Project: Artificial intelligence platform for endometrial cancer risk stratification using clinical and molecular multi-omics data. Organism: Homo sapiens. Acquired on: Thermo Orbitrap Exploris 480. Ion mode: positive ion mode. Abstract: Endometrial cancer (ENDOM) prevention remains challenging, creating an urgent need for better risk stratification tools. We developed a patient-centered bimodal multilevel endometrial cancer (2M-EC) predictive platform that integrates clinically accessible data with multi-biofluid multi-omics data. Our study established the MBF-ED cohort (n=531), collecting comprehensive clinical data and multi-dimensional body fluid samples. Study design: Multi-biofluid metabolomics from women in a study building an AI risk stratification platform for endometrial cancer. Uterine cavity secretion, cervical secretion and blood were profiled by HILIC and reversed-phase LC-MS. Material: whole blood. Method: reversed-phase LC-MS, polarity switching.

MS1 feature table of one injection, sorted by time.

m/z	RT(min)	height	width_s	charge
828.997	1.08	5.8e5	10	-
673.005	1.08	5.4e5	13	-
592.941	1.08	5.1e5	7	-
632.066	1.08	4.6e5	15	-
515.005	1.09	4.9e6	10	1
545.018	1.09	2.8e6	13	-
582.988	1.09	1.7e6	13	-
694.990	1.09	1.1e6	9	-
642.996	1.09	1.1e6	13	-
746.994	1.09	1.0e6	11	-
531.984	1.09	6.3e5	16	-
616.092	1.09	5.4e5	14	-
572.059	1.09	5.1e5	18	-
874.980	1.09	4.6e5	15	-
606.976	1.09	4.2e5	15	-
560.993	1.10	2.4e6	13	-
546.954	1.10	2.3e6	10	-
330.957	1.10	2.1e6	15	-
370.082	1.10	2.0e6	19	-
597.009	1.10	1.7e6	9	1
286.970	1.10	1.3e6	17	-
649.016	1.10	1.2e6	12	1
494.964	1.10	1.0e6	14	-
628.957	1.10	9.7e5	9	-
680.965	1.10	8.5e5	13	-
724.999	1.10	8.4e5	13	-
490.963	1.10	8.3e5	13	-
762.968	1.10	7.3e5	10	-
709.025	1.10	6.9e5	13	-
341.076	1.10	6.6e5	14	-
480.926	1.10	6.2e5	10	-
807.002	1.10	6.0e5	9	-
548.954	1.10	5.3e5	7	-
438.049	1.10	4.9e5	13	-
371.057	1.10	4.9e5	21	-
859.004	1.10	4.9e5	11	-
822.976	1.10	4.8e5	11	-
390.969	1.10	4.8e5	16	-
522.911	1.10	4.8e5	22	-
791.029	1.10	4.7e5	13	-
